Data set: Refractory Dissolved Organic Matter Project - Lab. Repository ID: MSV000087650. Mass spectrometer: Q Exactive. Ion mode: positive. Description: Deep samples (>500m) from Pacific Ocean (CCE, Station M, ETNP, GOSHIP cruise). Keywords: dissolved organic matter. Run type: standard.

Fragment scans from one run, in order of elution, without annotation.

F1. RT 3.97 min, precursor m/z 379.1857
WEAK (below 10%): 315.1319 | STRONG (30-70%): 347.1590 | VERY STRONG (above 70% of base peak): 379.1862

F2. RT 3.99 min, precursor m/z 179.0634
WEAK (below 10%): 161.0957 / 151.0751 / 133.1007 / 119.0850 / 137.0596 / 137.0955 | VERY STRONG (above 70% of base peak): 179.0629

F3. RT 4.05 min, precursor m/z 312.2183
WEAK (below 10%): 120.0806 / 129.0907 | MEDIUM (10-30%): 213.1312 / 295.2091 | STRONG (30-70%): 294.2059 | VERY STRONG (above 70% of base peak): 212.1277 / 312.2197

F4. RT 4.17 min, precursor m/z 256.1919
WEAK (below 10%): 182.0805 / 228.1010 / 224.1254 / 238.1778 / 164.0696 | MEDIUM (10-30%): 101.0591 / 196.0959 / 192.0646 | VERY STRONG (above 70% of base peak): 256.1883 / 224.0909

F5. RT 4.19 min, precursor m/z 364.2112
WEAK (below 10%): 124.0750 / 290.1742 / 346.2023 | VERY STRONG (above 70% of base peak): 364.2133

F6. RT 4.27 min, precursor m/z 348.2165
WEAK (below 10%): 316.1900 | VERY STRONG (above 70% of base peak): 348.2159

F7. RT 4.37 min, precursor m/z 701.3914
WEAK (below 10%): 229.0850 / 151.0749 / 253.7193 / 129.1017 / 590.3036 / 536.3815 / 116.0702 | MEDIUM (10-30%): 86.0964 / 146.1174 | VERY STRONG (above 70% of base peak): 701.3943

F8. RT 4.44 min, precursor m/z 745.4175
WEAK (below 10%): 82.9343 | VERY STRONG (above 70% of base peak): 745.4159

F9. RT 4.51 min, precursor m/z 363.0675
MEDIUM (10-30%): 345.2218 / 289.1513 | STRONG (30-70%): 331.1286 / 345.1822 / 345.1443 | VERY STRONG (above 70% of base peak): 331.1647

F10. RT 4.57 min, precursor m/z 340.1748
MEDIUM (10-30%): 175.1115 / 207.1375 / 308.1485 / 234.1485 / 202.1224 / 95.0852 | STRONG (30-70%): 203.1065 / 262.1434 / 295.1728 | VERY STRONG (above 70% of base peak): 294.1696

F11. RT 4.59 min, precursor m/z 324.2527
WEAK (below 10%): 292.1593 / 250.1060 / 282.1347 / 306.2055 / 232.0960 | MEDIUM (10-30%): 292.1169 / 264.1220 / 306.1326 | STRONG (30-70%): 292.2260 | VERY STRONG (above 70% of base peak): 324.2527

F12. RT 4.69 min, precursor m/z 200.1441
WEAK (below 10%): 177.0696 | VERY STRONG (above 70% of base peak): 200.1429

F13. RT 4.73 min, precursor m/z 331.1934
MEDIUM (10-30%): 319.2114 / 64.8874 | STRONG (30-70%): 176.1051 / 239.0695 / 98.0830 / 107.0473 / 227.8644 / 244.9975 | VERY STRONG (above 70% of base peak): 177.1089 / 173.1315

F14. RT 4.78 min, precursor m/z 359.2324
STRONG (30-70%): 164.9965 / 62.9026 / 322.7024 / 270.2242 / 215.7802 / 133.0405 | VERY STRONG (above 70% of base peak): 230.1832 / 51.9240 / 216.9305 / 337.8634

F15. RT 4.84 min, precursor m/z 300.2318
WEAK (below 10%): 300.1642 / 299.2208 / 300.0017 / 299.1732 | MEDIUM (10-30%): 300.1973 / 300.0934 | VERY STRONG (above 70% of base peak): 300.2308

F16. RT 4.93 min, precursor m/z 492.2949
WEAK (below 10%): 233.1162 / 226.1430 / 456.2732 / 361.2010 / 208.1328 | MEDIUM (10-30%): 251.1267 / 114.0909 / 138.0908 | STRONG (30-70%): 474.2840 | VERY STRONG (above 70% of base peak): 492.3014

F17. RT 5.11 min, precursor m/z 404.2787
WEAK (below 10%): 386.2690 / 163.1353 / 162.1280 / 372.2559 / 344.2234 | VERY STRONG (above 70% of base peak): 404.2823

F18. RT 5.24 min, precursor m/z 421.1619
STRONG (30-70%): 403.1843 / 377.1554 / 217.9444 / 224.0537 / 361.1319 | VERY STRONG (above 70% of base peak): 180.9882 / 389.1692 / 287.1382 / 403.1464 / 361.1753

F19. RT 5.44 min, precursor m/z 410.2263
WEAK (below 10%): 372.2518 / 154.0859 / 310.1737 / 373.2554 | VERY STRONG (above 70% of base peak): 410.2264

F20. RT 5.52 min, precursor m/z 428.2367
WEAK (below 10%): 396.1552 / 410.1765 / 154.0853 | MEDIUM (10-30%): 411.2288 / 428.2417 | VERY STRONG (above 70% of base peak): 410.2259

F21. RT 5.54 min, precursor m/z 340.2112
MEDIUM (10-30%): 119.8836 / 248.1428 / 209.2227 / 173.9309 / 156.9981 / 335.1203 / 114.9795 / 56.0078 / 51.9416 | VERY STRONG (above 70% of base peak): 214.1531

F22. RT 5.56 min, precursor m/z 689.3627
WEAK (below 10%): 206.1169 / 177.1112 / 234.1118 / 293.1497 / 603.3593 / 519.2770 | MEDIUM (10-30%): 602.3486 | STRONG (30-70%): 176.1064 / 601.3459 | VERY STRONG (above 70% of base peak): 689.3605

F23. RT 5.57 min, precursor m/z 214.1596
WEAK (below 10%): 214.0762 / 214.1276 / 214.1210 / 214.1954 | VERY STRONG (above 70% of base peak): 214.1587

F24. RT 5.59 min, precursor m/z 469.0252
MEDIUM (10-30%): 280.7567 / 66.9972 / 110.0959 / 424.4084 / 309.7769 / 323.2104 | STRONG (30-70%): 220.9548 / 340.1913 / 257.1729 | VERY STRONG (above 70% of base peak): 256.1691

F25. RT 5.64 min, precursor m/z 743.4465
WEAK (below 10%): 465.1715 / 228.1788 / 599.2272 | MEDIUM (10-30%): 135.0793 / 124.1110 / 150.1265 / 163.1341 | STRONG (30-70%): 743.4478 | VERY STRONG (above 70% of base peak): 276.1951 / 258.1844

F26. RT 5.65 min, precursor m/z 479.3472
WEAK (below 10%): 210.1479 / 347.2028 / 184.1329 / 170.1159 / 203.1413 / 208.1323 / 430.2886 / 461.3380 | STRONG (30-70%): 429.3097 | VERY STRONG (above 70% of base peak): 447.3203

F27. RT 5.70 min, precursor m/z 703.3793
WEAK (below 10%): 533.2863 / 307.1649 / 267.7343 / 474.0483 / 331.9030 | MEDIUM (10-30%): 615.3624 / 248.1271 / 220.1331 | STRONG (30-70%): 190.1222 | VERY STRONG (above 70% of base peak): 703.3774

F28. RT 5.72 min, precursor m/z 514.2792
WEAK (below 10%): 182.1538 / 196.0964 / 164.0695 / 287.1421 / 124.9529 / 185.0228 / 217.9608 | VERY STRONG (above 70% of base peak): 408.2520 / 514.2762

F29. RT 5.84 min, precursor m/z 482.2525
WEAK (below 10%): 394.2374 / 436.2501 / 437.2505 / 174.1264 / 222.8827 / 208.2126 / 215.9303 / 475.8643 / 239.1676 | VERY STRONG (above 70% of base peak): 482.2517

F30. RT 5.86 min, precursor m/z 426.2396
STRONG (30-70%): 113.0539 / 198.0953 / 170.9523 / 56.9720 / 254.9660 / 158.9408 / 122.1324 | VERY STRONG (above 70% of base peak): 408.2326

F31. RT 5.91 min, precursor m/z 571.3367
WEAK (below 10%): 471.2010 / 168.1022 | MEDIUM (10-30%): 136.1114 / 494.2047 / 197.1363 / 527.3567 / 497.2566 | STRONG (30-70%): 196.1328 / 535.2291 | VERY STRONG (above 70% of base peak): 553.2409

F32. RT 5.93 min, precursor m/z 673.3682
WEAK (below 10%): 206.1159 / 234.1114 / 303.3203 / 559.7493 | MEDIUM (10-30%): 587.3622 / 586.3528 / 177.1093 | STRONG (30-70%): 176.1061 / 585.3488 | VERY STRONG (above 70% of base peak): 673.3676

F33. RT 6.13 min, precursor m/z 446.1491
WEAK (below 10%): 340.1297 / 182.1527 / 228.1370 / 256.1675 / 264.1141 / 320.1408 | MEDIUM (10-30%): 374.1941 / 376.1076 | VERY STRONG (above 70% of base peak): 446.1488 / 410.1717

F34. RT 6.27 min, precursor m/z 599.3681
WEAK (below 10%): 470.3441 / 510.3224 / 581.3641 | MEDIUM (10-30%): 469.3414 | VERY STRONG (above 70% of base peak): 599.3682

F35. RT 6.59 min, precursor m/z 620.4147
WEAK (below 10%): 383.9899 / 214.1560 / 181.8147 | MEDIUM (10-30%): 136.1110 / 166.1217 / 372.2035 / 371.1962 / 63.0850 / 114.0651 | VERY STRONG (above 70% of base peak): 210.1482

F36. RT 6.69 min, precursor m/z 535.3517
WEAK (below 10%): 492.3643 / 517.3911 / 457.3497 | MEDIUM (10-30%): 516.3864 / 535.3489 / 265.2348 / 264.2316 / 473.3517 | VERY STRONG (above 70% of base peak): 491.3623

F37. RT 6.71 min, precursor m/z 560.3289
WEAK (below 10%): 156.1015 / 524.3113 / 543.3254 / 487.3000 / 468.2859 / 182.1534 / 525.3149 | MEDIUM (10-30%): 542.3224 / 486.2965 | VERY STRONG (above 70% of base peak): 560.3329

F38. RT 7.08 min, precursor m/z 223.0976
WEAK (below 10%): 179.0488 | MEDIUM (10-30%): 193.0642 / 211.0538 / 187.0540 / 189.0692 / 195.1154 / 169.0639 / 199.0529 | STRONG (30-70%): 203.0487 | VERY STRONG (above 70% of base peak): 217.0644

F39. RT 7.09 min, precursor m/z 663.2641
WEAK (below 10%): 193.1422 / 229.1826 / 214.1597 / 483.2610 / 631.2437 / 165.0908 / 163.1113 | MEDIUM (10-30%): 192.1369 | STRONG (30-70%): 619.2729 | VERY STRONG (above 70% of base peak): 491.3613

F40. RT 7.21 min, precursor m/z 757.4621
WEAK (below 10%): 679.4283 / 680.4305 / 739.4566 / 740.4559 / 291.2138 / 661.4236 | MEDIUM (10-30%): 698.4442 / 290.2108 | STRONG (30-70%): 697.4396 | VERY STRONG (above 70% of base peak): 757.4614

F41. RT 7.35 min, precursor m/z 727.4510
WEAK (below 10%): 71.1029 / 334.2722 / 365.4223 / 185.1556 / 329.1930 / 242.0331 | MEDIUM (10-30%): 710.4514 / 693.4377 | STRONG (30-70%): 727.4499 | VERY STRONG (above 70% of base peak): 711.4469

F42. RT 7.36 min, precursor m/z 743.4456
WEAK (below 10%): 305.7438 / 153.8487 / 410.1197 / 148.9408 / 175.2174 | MEDIUM (10-30%): 708.4363 / 507.3461 / 725.4436 | STRONG (30-70%): 726.4351 | VERY STRONG (above 70% of base peak): 743.4467

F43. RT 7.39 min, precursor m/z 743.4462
WEAK (below 10%): 707.4276 / 212.1625 / 127.0745 / 642.5593 / 255.1009 / 139.0742 / 345.8773 / 95.0488 | MEDIUM (10-30%): 725.4368 | VERY STRONG (above 70% of base peak): 743.4478

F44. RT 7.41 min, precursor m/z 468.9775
WEAK (below 10%): 169.0128 / 175.0749 / 186.0154 / 300.9713 / 342.0722 / 326.9508 / 324.0632 | MEDIUM (10-30%): 174.0672 | VERY STRONG (above 70% of base peak): 468.9766

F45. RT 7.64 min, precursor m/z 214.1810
MEDIUM (10-30%): 95.0847 / 179.1416 | STRONG (30-70%): 214.1784 | VERY STRONG (above 70% of base peak): 196.1688

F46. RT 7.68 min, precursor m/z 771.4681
WEAK (below 10%): 693.4324 / 753.4612 / 710.4517 / 692.4332 / 77.9046 / 375.4452 / 201.9854 / 301.2013 | STRONG (30-70%): 711.4467 | VERY STRONG (above 70% of base peak): 771.4684

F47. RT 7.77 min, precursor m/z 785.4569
WEAK (below 10%): 767.4596 / 582.5973 / 76.9010 / 119.8861 / 339.9196 / 407.6541 / 313.1271 | MEDIUM (10-30%): 725.4315 / 707.4360 | VERY STRONG (above 70% of base peak): 785.4562

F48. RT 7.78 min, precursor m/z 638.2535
WEAK (below 10%): 236.1472 / 510.2719 / 437.1812 | MEDIUM (10-30%): 492.3297 | VERY STRONG (above 70% of base peak): 510.3407

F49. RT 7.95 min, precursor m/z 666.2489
WEAK (below 10%): 73.9341 / 320.3937 / 579.8926 / 336.3320 / 386.2165 / 171.9361 | MEDIUM (10-30%): 142.0858 / 539.3393 / 548.1443 | VERY STRONG (above 70% of base peak): 538.3361

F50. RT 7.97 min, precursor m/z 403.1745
MEDIUM (10-30%): 329.1375 / 297.1117 / 325.1422 / 293.1171 / 283.1328 / 371.1494 | STRONG (30-70%): 269.1166 / 343.1528 | VERY STRONG (above 70% of base peak): 403.1692 / 311.1272

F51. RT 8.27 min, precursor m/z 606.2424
WEAK (below 10%): 256.2054 / 434.3402 / 230.1853 / 257.2093 / 562.2521 / 435.3470 | MEDIUM (10-30%): 478.3303 / 479.3340 / 229.1819 | VERY STRONG (above 70% of base peak): 606.2421

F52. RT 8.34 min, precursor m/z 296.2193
WEAK (below 10%): 264.1926 / 157.1011 / 268.2055 / 174.1272 / 264.1600 / 254.0555 / 96.0801 / 198.1401 / 158.1078 | VERY STRONG (above 70% of base peak): 296.2235

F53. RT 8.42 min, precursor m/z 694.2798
WEAK (below 10%): 62.9291 / 548.3947 / 662.4207 / 296.2216 / 414.2474 / 612.8192 | VERY STRONG (above 70% of base peak): 566.3658

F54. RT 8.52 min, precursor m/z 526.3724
WEAK (below 10%): 73.0643 / 223.1317 / 508.3022 / 229.1822 | MEDIUM (10-30%): 145.0854 / 398.3046 / 255.1581 / 266.2106 | STRONG (30-70%): 508.3618 | VERY STRONG (above 70% of base peak): 526.3755

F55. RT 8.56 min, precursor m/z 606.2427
WEAK (below 10%): 479.3352 / 478.3298 / 562.2510 / 230.1851 / 257.2093 / 434.3395 / 435.3458 | MEDIUM (10-30%): 229.1818 / 256.2053 | VERY STRONG (above 70% of base peak): 606.2375

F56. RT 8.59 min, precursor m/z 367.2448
WEAK (below 10%): 367.1605 / 367.1230 / 367.3270 | VERY STRONG (above 70% of base peak): 367.2045 / 367.2448

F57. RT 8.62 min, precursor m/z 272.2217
WEAK (below 10%): 271.3184 / 272.2957 / 272.1179 / 272.2368 / 271.0499 / 272.1537 / 272.0092 / 272.0184 | VERY STRONG (above 70% of base peak): 272.0615 / 272.3214

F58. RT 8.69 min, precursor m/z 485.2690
WEAK (below 10%): 213.0518 / 405.2398 / 185.1533 / 186.1565 / 201.0346 / 211.2057 / 177.0312 | MEDIUM (10-30%): 139.0152 | VERY STRONG (above 70% of base peak): 285.2420

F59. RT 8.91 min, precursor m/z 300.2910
WEAK (below 10%): 104.0701 / 240.1461 | VERY STRONG (above 70% of base peak): 300.2891

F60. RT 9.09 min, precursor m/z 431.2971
WEAK (below 10%): 177.0307 / 371.2240 / 399.2120 / 109.1008 / 137.0955 / 147.1165 / 413.2296 / 353.2138 / 133.1007 | VERY STRONG (above 70% of base peak): 431.3007

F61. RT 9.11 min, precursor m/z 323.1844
WEAK (below 10%): 291.1591 / 249.1311 / 287.9986 / 149.0958 / 231.1361 / 263.1645 / 95.0853 | MEDIUM (10-30%): 291.1955 / 305.2138 | VERY STRONG (above 70% of base peak): 323.1806

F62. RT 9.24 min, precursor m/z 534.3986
WEAK (below 10%): 517.3721 / 491.2261 / 227.2369 / 97.1008 / 111.1161 | VERY STRONG (above 70% of base peak): 534.3997

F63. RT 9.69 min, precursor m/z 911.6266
WEAK (below 10%): 911.4691 / 911.3995 / 911.3029 | VERY STRONG (above 70% of base peak): 911.6246

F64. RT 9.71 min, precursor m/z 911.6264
WEAK (below 10%): 911.4731 / 911.4015 / 911.3036 | VERY STRONG (above 70% of base peak): 911.6260

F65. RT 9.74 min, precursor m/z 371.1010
WEAK (below 10%): 360.0007 / 339.2316 / 353.2467 / 353.2103 / 129.0536 / 311.1988 | MEDIUM (10-30%): 326.3321 / 324.3257 / 339.1932 | VERY STRONG (above 70% of base peak): 325.3286

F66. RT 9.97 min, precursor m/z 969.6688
WEAK (below 10%): 273.1483 / 107.8512 / 291.1581 / 581.7366 / 412.4504 / 143.0699 / 813.4519 / 262.1873 / 334.2059 | VERY STRONG (above 70% of base peak): 969.6675

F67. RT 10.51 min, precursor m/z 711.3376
WEAK (below 10%): 79.0367 / 638.3069 / 652.3177 | VERY STRONG (above 70% of base peak): 711.3368

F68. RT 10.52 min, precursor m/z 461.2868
VERY STRONG (above 70% of base peak): 335.1461

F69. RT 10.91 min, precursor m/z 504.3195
WEAK (below 10%): 95.0846 / 472.3429 / 477.4049 / 468.3423 / 490.2148 / 105.0694 / 363.8623 / 109.0636 | MEDIUM (10-30%): 486.3570 | VERY STRONG (above 70% of base peak): 310.3098

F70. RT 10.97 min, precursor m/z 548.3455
WEAK (below 10%): 252.2680 / 236.2384 / 81.0703 / 135.1171 / 304.2452 / 165.1273 | MEDIUM (10-30%): 282.2787 / 310.3091 | VERY STRONG (above 70% of base peak): 264.2683

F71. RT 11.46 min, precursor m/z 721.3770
WEAK (below 10%): 371.1618 / 372.1652 / 601.4344 / 373.1612 / 505.1127 / 211.8799 / 446.3939 / 243.9028 / 123.9122 | VERY STRONG (above 70% of base peak): 721.3751

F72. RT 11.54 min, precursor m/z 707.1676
WEAK (below 10%): 606.4443 / 213.0498 / 359.0858 / 448.3267 / 577.5352 / 645.5044 / 270.2896 / 299.9731 / 376.8370 | VERY STRONG (above 70% of base peak): 707.1680

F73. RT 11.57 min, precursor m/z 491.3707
WEAK (below 10%): 210.1848 / 227.2116 / 421.9899 | VERY STRONG (above 70% of base peak): 491.3694

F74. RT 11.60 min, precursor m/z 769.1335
WEAK (below 10%): 379.3031 / 561.8534 / 83.0534 / 641.4172 / 293.7012 / 255.1475 / 373.1461 / 123.9016 / 72.0743 | VERY STRONG (above 70% of base peak): 769.1326

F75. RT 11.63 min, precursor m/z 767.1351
WEAK (below 10%): 470.9927 / 149.9915 / 756.5555 / 381.1400 / 506.9402 / 378.3677 / 152.8524 / 463.1896 / 669.2106 | VERY STRONG (above 70% of base peak): 767.1326

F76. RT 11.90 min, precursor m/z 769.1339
WEAK (below 10%): 147.1020 / 249.0095 / 339.7463 / 166.1086 / 377.7173 / 671.8170 / 229.0017 / 752.6669 / 638.8052 | VERY STRONG (above 70% of base peak): 769.1326

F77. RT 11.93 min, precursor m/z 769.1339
WEAK (below 10%): 571.7883 / 373.1963 / 677.4827 / 370.9996 / 75.9320 / 286.7790 / 64.0727 / 447.4643 / 217.2162 | VERY STRONG (above 70% of base peak): 769.1306

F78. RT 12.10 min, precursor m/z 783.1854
WEAK (below 10%): 781.1844 / 87.0205 / 86.9097 / 419.0018 / 210.0482 / 394.9562 / 410.8857 / 360.7262 / 341.8645 | VERY STRONG (above 70% of base peak): 783.1838

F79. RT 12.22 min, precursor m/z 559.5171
WEAK (below 10%): 385.1808 | VERY STRONG (above 70% of base peak): 559.5148

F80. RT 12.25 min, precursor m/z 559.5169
WEAK (below 10%): 385.1792 | VERY STRONG (above 70% of base peak): 559.5154

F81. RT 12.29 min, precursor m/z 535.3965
WEAK (below 10%): 475.3757 / 239.1246 / 263.2570 / 447.3436 / 472.7415 / 249.1217 / 130.9828 / 221.8882 / 57.0764 | VERY STRONG (above 70% of base peak): 535.4037

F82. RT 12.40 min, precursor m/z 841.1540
WEAK (below 10%): 495.8995 / 374.0052 / 508.3321 / 414.3858 / 591.1727 / 451.8141 / 141.0444 / 779.8358 | MEDIUM (10-30%): 97.0287 | VERY STRONG (above 70% of base peak): 841.1503

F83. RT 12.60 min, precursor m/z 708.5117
WEAK (below 10%): 439.2002 / 55.0295 / 663.4577 / 214.8266 / 227.2009 / 551.2526 | STRONG (30-70%): 607.3889 | VERY STRONG (above 70% of base peak): 495.2647 / 551.3266

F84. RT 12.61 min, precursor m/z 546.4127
WEAK (below 10%): 144.1688 / 215.2071 / 174.1153 / 108.0322 / 287.8467 / 153.1016 / 111.1422 / 60.9778 | MEDIUM (10-30%): 320.2191 | VERY STRONG (above 70% of base peak): 546.4120

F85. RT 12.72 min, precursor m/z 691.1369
WEAK (below 10%): 302.0640 / 318.3785 / 68.0599 / 502.6952 / 434.7116 / 77.0912 / 67.0288 / 182.0338 / 211.1693 | VERY STRONG (above 70% of base peak): 691.1359

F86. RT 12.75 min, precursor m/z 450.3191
WEAK (below 10%): 404.3115 / 50.0354 / 376.3167 | MEDIUM (10-30%): 358.3071 | VERY STRONG (above 70% of base peak): 450.3183 / 360.3228

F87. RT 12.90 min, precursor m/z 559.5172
WEAK (below 10%): 307.1163 | VERY STRONG (above 70% of base peak): 559.5151

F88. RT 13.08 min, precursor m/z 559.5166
WEAK (below 10%): 334.2343 | VERY STRONG (above 70% of base peak): 559.5153

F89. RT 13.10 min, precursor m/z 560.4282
WEAK (below 10%): 335.2391 / 348.2492 / 320.2175 | MEDIUM (10-30%): 334.2346 | VERY STRONG (above 70% of base peak): 560.4272

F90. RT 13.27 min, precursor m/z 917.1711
WEAK (below 10%): 554.5102 / 101.9063 / 168.1705 / 552.6953 / 152.1575 / 856.4197 / 697.6695 | MEDIUM (10-30%): 309.2793 / 283.2624 | VERY STRONG (above 70% of base peak): 917.1678

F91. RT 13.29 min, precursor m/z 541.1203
WEAK (below 10%): 217.2468 / 79.9892 / 154.1319 / 127.1223 / 322.7812 / 265.9189 / 221.9748 / 193.0957 / 204.9088 | VERY STRONG (above 70% of base peak): 541.1191

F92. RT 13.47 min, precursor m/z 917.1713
WEAK (below 10%): 209.9214 / 55.9253 / 111.1365 / 254.2650 / 410.4517 / 59.9119 / 237.8857 | MEDIUM (10-30%): 309.2804 / 283.2639 | VERY STRONG (above 70% of base peak): 917.1704

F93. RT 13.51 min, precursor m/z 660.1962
MEDIUM (10-30%): 91.0568 / 169.0341 / 149.0446 | STRONG (30-70%): 93.0361 / 301.0399 / 299.0609 / 415.0349 | VERY STRONG (above 70% of base peak): 344.9753 / 167.0549 / 283.0296

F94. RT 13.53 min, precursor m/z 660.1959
MEDIUM (10-30%): 149.0439 / 116.0524 | STRONG (30-70%): 93.0361 / 299.0614 / 301.0407 / 415.0344 / 91.0568 | VERY STRONG (above 70% of base peak): 283.0297 / 344.9755 / 167.0551

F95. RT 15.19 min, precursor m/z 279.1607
MEDIUM (10-30%): 219.1366 / 120.9372 | STRONG (30-70%): 219.1012 / 205.1218 / 261.1476 / 205.0849 / 204.0428 | VERY STRONG (above 70% of base peak): 149.0226 / 279.1602 / 233.1166

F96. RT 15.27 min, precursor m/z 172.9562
WEAK (below 10%): 149.9605 / 167.9714 / 145.1007 / 108.9580 / 145.0648 / 113.9637 / 90.9476 / 131.0858 / 152.0247 | VERY STRONG (above 70% of base peak): 172.9554

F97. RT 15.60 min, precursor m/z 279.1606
STRONG (30-70%): 261.1111 / 205.0846 / 261.1478 / 122.0135 / 247.0956 | VERY STRONG (above 70% of base peak): 149.0218 / 233.1150 / 279.1591 / 204.0425 / 219.1000
